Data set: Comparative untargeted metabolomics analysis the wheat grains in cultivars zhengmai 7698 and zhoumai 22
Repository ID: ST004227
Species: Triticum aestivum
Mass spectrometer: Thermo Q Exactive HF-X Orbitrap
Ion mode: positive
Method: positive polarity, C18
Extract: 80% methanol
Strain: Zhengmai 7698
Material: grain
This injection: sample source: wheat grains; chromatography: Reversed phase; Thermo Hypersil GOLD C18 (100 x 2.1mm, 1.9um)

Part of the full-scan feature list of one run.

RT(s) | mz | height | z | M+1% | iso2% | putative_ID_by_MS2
31 | 262.916 | 1.6e8 | 1 | 5 | 1 |
31 | 294.943 | 4.2e7 | - | - | - |
31 | 295.928 | 2.6e7 | - | - | - |
31 | 116.986 | 2.9e8 | 1 | 2 | - |
32 | 149.012 | 2.4e8 | 1 | 4 | 1 |
32 | 134.997 | 7.1e7 | 1 | 2 | - |
32 | 221.129 | 4.6e7 | 1 | 13 | - | C12H17N2O2+
32 | 282.280 | 2.7e7 | 1 | 20 | - |
34 | 150.969 | 2.7e7 | - | - | - |
37 | 127.039 | 3.6e7 | 1 | 7 | - |
37 | 163.977 | 5.5e7 | - | - | - |
49 | 199.060 | 2.8e7 | 1 | 11 | - | Syringic acid, C9H10O5 [M+H]+
57 | 149.961 | 2.7e7 | - | - | - |
61 | 149.961 | 2.7e7 | 1 | 3 | - |
67 | 101.009 | 4.2e7 | - | - | - |
67 | 153.967 | 2.7e7 | - | - | - |
68 | 119.019 | 1.6e8 | 1 | 3 | 19 |
68 | 133.035 | 7.7e7 | 1 | 3 | 17 |
68 | 101.009 | 5.9e7 | 1 | 2 | 18 |
68 | 147.050 | 4.2e7 | 1 | 4 | 14 |
68 | 145.035 | 1.8e8 | 1 | 3 | 16 |
68 | 218.984 | 7.7e7 | 1 | 26 | 29 |
68 | 159.050 | 7.1e7 | 1 | 4 | 14 |
68 | 132.998 | 4.3e7 | 1 | 2 | 32 |
68 | 127.024 | 4.0e7 | 1 | 4 | 14 |
68 | 233.000 | 3.9e7 | 1 | 27 | 29 |
68 | 105.004 | 2.9e7 | - | - | - |
68 | 147.014 | 2.7e7 | 1 | 3 | 20 |
70 | 161.129 | 4.5e7 | 1 | 8 | - | C7H17N2O2+
71 | 127.123 | 8.9e7 | 1 | 8 | - |
71 | 147.113 | 4.9e7 | 1 | 7 | - |
71 | 130.086 | 3.1e7 | 1 | 6 | - |
73 | 320.866 | 2.8e7 | 1 | 14 | 34 |
73 | 274.873 | 3.9e7 | 1 | 4 | 22 |
74 | 290.847 | 3.5e8 | 1 | 4 | 31 |
74 | 122.925 | 1.9e8 | 1 | 1 | 17 |
74 | 542.731 | 1.5e8 | 1 | 7 | 52 |
74 | 206.886 | 1.1e8 | 1 | 2 | 23 |
74 | 458.770 | 9.6e7 | 1 | 6 | 45 |
74 | 526.758 | 3.6e7 | 1 | 7 | 44 |
74 | 374.809 | 3.3e7 | - | - | - |
74 | 251.031 | 8.3e7 | 1 | 7 | 15 |
75 | 465.041 | 4.9e7 | 1 | 15 | 13 |
75 | 213.075 | 4.7e7 | 1 | 6 | 7 | C6H14KN4O2+
75 | 292.934 | 3.7e7 | - | - | - |
76 | 208.973 | 2.5e8 | 1 | 4 | 15 |
76 | 189.160 | 1.1e8 | 1 | 11 | - | C9H21N2O2+
76 | 236.080 | 5.3e7 | - | - | - |
76 | 378.982 | 5.0e7 | 1 | 9 | 22 |
76 | 381.079 | 8.6e8 | 1 | 15 | 7 |
76 | 175.119 | 5.3e8 | 1 | 7 | - |
76 | 112.896 | 3.6e7 | - | - | - |
76 | 156.077 | 3.4e7 | 1 | 6 | - |
76 | 455.012 | 3.1e7 | 1 | 14 | 50 |
76 | 187.144 | 2.9e7 | - | - | - | C9H19N2O2+
76 | 219.027 | 2.6e7 | 1 | 6 | 8 |
77 | 133.061 | 4.7e8 | 1 | 5 | - |
77 | 171.017 | 1.2e8 | 1 | 4 | 8 |
77 | 134.045 | 7.2e7 | - | - | - |
77 | 222.029 | 6.8e7 | 1 | 5 | 7 | C5H14NO4P [M+K]+
77 | 198.124 | 6.0e7 | 1 | 10 | - | C9H16N3O2+
77 | 147.076 | 4.2e7 | - | - | - |
77 | 475.177 | 3.9e7 | 1 | 18 | 4 |
77 | 116.035 | 2.8e7 | 1 | 5 | - |
78 | 309.058 | 4.1e7 | 1 | 10 | 7 |
78 | 184.073 | 3.9e8 | 1 | 5 | - |
78 | 134.045 | 8.0e7 | 1 | 5 | - |
78 | 147.076 | 5.5e7 | 1 | 6 | - |
79 | 258.110 | 1.2e9 | 1 | 9 | 1 |
79 | 104.107 | 6.2e8 | 1 | 8 | - | C5H14NO+
79 | 296.066 | 2.5e8 | 1 | 9 | 7 | C8H20NO6P [M+K]+
79 | 221.042 | 5.2e7 | 1 | 7 | 7 |
79 | 120.066 | 4.2e7 | - | - | - |
79 | 280.092 | 3.0e7 | 1 | 8 | - |
79 | 148.060 | 4.2e8 | 1 | 6 | 1 |
79 | 130.050 | 1.5e8 | 1 | 6 | - |
79 | 221.186 | 1.4e8 | 1 | 9 | - | C10H25N2O3+
79 | 222.020 | 1.2e8 | 1 | 5 | 7 |
79 | 205.068 | 2.7e7 | - | - | - |
80 | 184.064 | 2.3e8 | 1 | 5 | 5 |
80 | 156.042 | 2.0e8 | 1 | 6 | 9 |
80 | 375.189 | 2.8e7 | 1 | 13 | - |
81 | 273.121 | 8.1e7 | 1 | 10 | 8 |
81 | 118.086 | 1.8e10 | 1 | 5 | 1 |
81 | 119.084 | 7.5e7 | 1 | 7 | - |
81 | 257.147 | 4.9e7 | 1 | 11 | - |
81 | 132.102 | 4.7e7 | 1 | 9 | - |
81 | 140.068 | 4.5e7 | - | - | - |
81 | 352.244 | 3.8e7 | 1 | 14 | - |
81 | 235.165 | 1.0e9 | 1 | 11 | 1 |
81 | 455.116 | 7.1e7 | 1 | 16 | 7 |
82 | 652.229 | 7.0e7 | 1 | 26 | - |
82 | 159.051 | 3.8e7 | - | - | - |
82 | 145.050 | 6.4e7 | - | - | - |
82 | 637.230 | 3.4e7 | 1 | 14 | - |
82 | 490.177 | 3.1e7 | 1 | 24 | - |
83 | 189.124 | 2.7e7 | 1 | 9 | - |
84 | 543.132 | 4.7e8 | 1 | 21 | 9 |
84 | 381.079 | 3.6e8 | 1 | 14 | 6 |
84 | 146.092 | 1.6e8 | - | - | - |
84 | 363.069 | 8.8e7 | 1 | 14 | 7 |
84 | 705.185 | 8.2e7 | 1 | 28 | 13 |
84 | 525.122 | 3.4e7 | 1 | 22 | 11 |
84 | 133.061 | 3.4e7 | - | - | - |
84 | 129.066 | 3.0e7 | 1 | 7 | - |
84 | 138.055 | 2.5e8 | 1 | 8 | - |
84 | 127.039 | 1.9e8 | 1 | 7 | - |
84 | 665.169 | 3.7e7 | 1 | 29 | 14 |
85 | 325.113 | 1.1e8 | 1 | 12 | 3 |
85 | 116.071 | 1.1e8 | 1 | 5 | 25 |
85 | 465.208 | 7.0e7 | 1 | 22 | 5 |
85 | 176.092 | 5.3e7 | 1 | 8 | - |
85 | 162.113 | 4.9e7 | 1 | 10 | - |
85 | 205.118 | 2.8e7 | 1 | 9 | - |
85 | 487.166 | 2.8e7 | 1 | 25 | - |
85 | 146.092 | 2.0e8 | 1 | 6 | - |
85 | 348.070 | 1.1e8 | 1 | 11 | 2 |
85 | 145.050 | 8.8e7 | 1 | 7 | - |
85 | 263.171 | 6.9e7 | 1 | 12 | - |
85 | 268.104 | 6.5e7 | 1 | 11 | - | C10H14N5O4+
85 | 136.062 | 5.6e7 | 1 | 6 | - |
85 | 144.102 | 5.3e7 | 1 | 8 | - |
85 | 109.029 | 3.6e7 | - | - | - |
85 | 260.197 | 2.8e7 | 1 | 14 | - |
86 | 267.086 | 3.2e7 | 1 | 16 | - |
86 | 308.091 | 6.0e8 | 1 | 11 | 5 |
86 | 229.155 | 4.4e8 | 1 | 12 | 1 |
87 | 118.086 | 3.2e9 | 1 | 6 | - |
87 | 241.155 | 1.8e8 | 1 | 13 | - | C12H21N2O3+
87 | 152.057 | 4.2e7 | 1 | 5 | - |
87 | 644.239 | 3.4e7 | 1 | 29 | 9 | C25H42NO18+
88 | 689.211 | 4.5e7 | 1 | 29 | - |
89 | 160.133 | 2.6e8 | 1 | 10 | - | C8H18NO2+
89 | 622.255 | 6.6e7 | 1 | 25 | 7 |
89 | 460.202 | 6.5e7 | 1 | 19 | 5 |
89 | 360.150 | 3.8e7 | 1 | 13 | - |
90 | 396.035 | 2.9e7 | - | - | - |
92 | 527.158 | 2.9e8 | 1 | 21 | 6 |
92 | 365.105 | 2.2e8 | 1 | 14 | 3 |
92 | 522.203 | 4.3e7 | - | - | - |
92 | 443.123 | 4.1e7 | 2 | 34 | - |
92 | 524.150 | 3.0e7 | 2 | 43 | - |
92 | 275.993 | 3.0e7 | - | - | - |
95 | 182.081 | 7.1e7 | 1 | 10 | - | C9H12NO3+
95 | 136.076 | 3.8e7 | 1 | 10 | - |
95 | 123.044 | 3.0e7 | 1 | 9 | - |
95 | 272.065 | 3.2e7 | 2 | 20 | - |
105 | 348.070 | 3.7e7 | - | - | - |
110 | 689.211 | 5.6e7 | 1 | 28 | 8 |
112 | 465.208 | 4.0e7 | 1 | 21 | 4 |
112 | 146.092 | 2.6e8 | 1 | 6 | - |
112 | 124.039 | 5.4e7 | 1 | 6 | - |
119 | 308.091 | 4.2e8 | 1 | 12 | 5 |
133 | 215.016 | 4.6e7 | 1 | 7 | 1 |
135 | 160.133 | 1.9e8 | 1 | 9 | - | C8H18NO2+
168 | 132.102 | 3.6e7 | - | - | - |
171 | 132.102 | 4.3e7 | - | - | - |
173 | 182.081 | 4.5e7 | 1 | 10 | - | C9H12NO3+
173 | 132.102 | 4.4e7 | - | - | - |
192 | 136.062 | 2.9e7 | - | - | - |
197 | 136.062 | 3.1e7 | - | - | - |
201 | 136.062 | 3.5e7 | - | - | - |
205 | 118.086 | 5.3e7 | - | - | - |
208 | 268.104 | 9.7e7 | 1 | 11 | 1 |
208 | 136.062 | 4.7e7 | 1 | 6 | - |
209 | 132.102 | 1.3e8 | 1 | 7 | - |
240 | 136.062 | 2.8e7 | - | - | - |
269 | 132.958 | 2.7e7 | - | - | - |
272 | 132.958 | 2.9e7 | - | - | - |
272 | 199.060 | 2.6e7 | - | - | - | Syringic acid, C9H10O5 [M+H]+
277 | 163.977 | 5.7e7 | - | - | - |
277 | 152.057 | 3.8e7 | 1 | 5 | - |
277 | 132.958 | 3.0e7 | 1 | 3 | - |
283 | 174.149 | 3.3e7 | 1 | 10 | - | C9H20NO2+
285 | 681.131 | 5.4e7 | 1 | 27 | 19 |
285 | 665.168 | 3.7e7 | 1 | 29 | 11 |
285 | 680.124 | 3.7e7 | - | - | - |
286 | 649.194 | 5.7e8 | 1 | 28 | 7 |
286 | 644.239 | 2.0e8 | 1 | 28 | 8 | C25H42NO18+
286 | 333.083 | 7.6e7 | 2 | 30 | - |
286 | 267.086 | 6.4e7 | 1 | 15 | 2 |
286 | 207.065 | 5.1e7 | 1 | 12 | - | C11H11O4+
287 | 487.142 | 7.2e7 | 1 | 21 | 5 | C19H28NaO13+
288 | 679.205 | 7.8e7 | 1 | 29 | 8 | C26H40NaO19+
288 | 171.065 | 2.7e7 | 1 | 8 | - | C8H11O4+
288 | 674.250 | 2.7e7 | 1 | 29 | 8 | C26H44NO19+
291 | 130.159 | 4.5e7 | 1 | 9 | - |
292 | 374.108 | 7.0e7 | 1 | 16 | 3 | C15H20NO10+
294 | 265.080 | 5.8e7 | 1 | 11 | - |
294 | 127.050 | 4.6e7 | 1 | 6 | - |
295 | 164.985 | 4.5e7 | 1 | 4 | - |
297 | 116.986 | 3.0e7 | 1 | 2 | - |
300 | 120.081 | 6.2e8 | 1 | 9 | - |
300 | 166.086 | 6.0e8 | 1 | 10 | - |
301 | 345.130 | 4.0e7 | 1 | 15 | - |
301 | 474.173 | 3.2e7 | 1 | 22 | - |
302 | 404.153 | 3.1e7 | 1 | 17 | 3 |
303 | 631.184 | 3.7e7 | 1 | 30 | 8 |
303 | 242.100 | 1.3e8 | 1 | 10 | 1 |
303 | 220.118 | 1.0e8 | 1 | 10 | 1 |
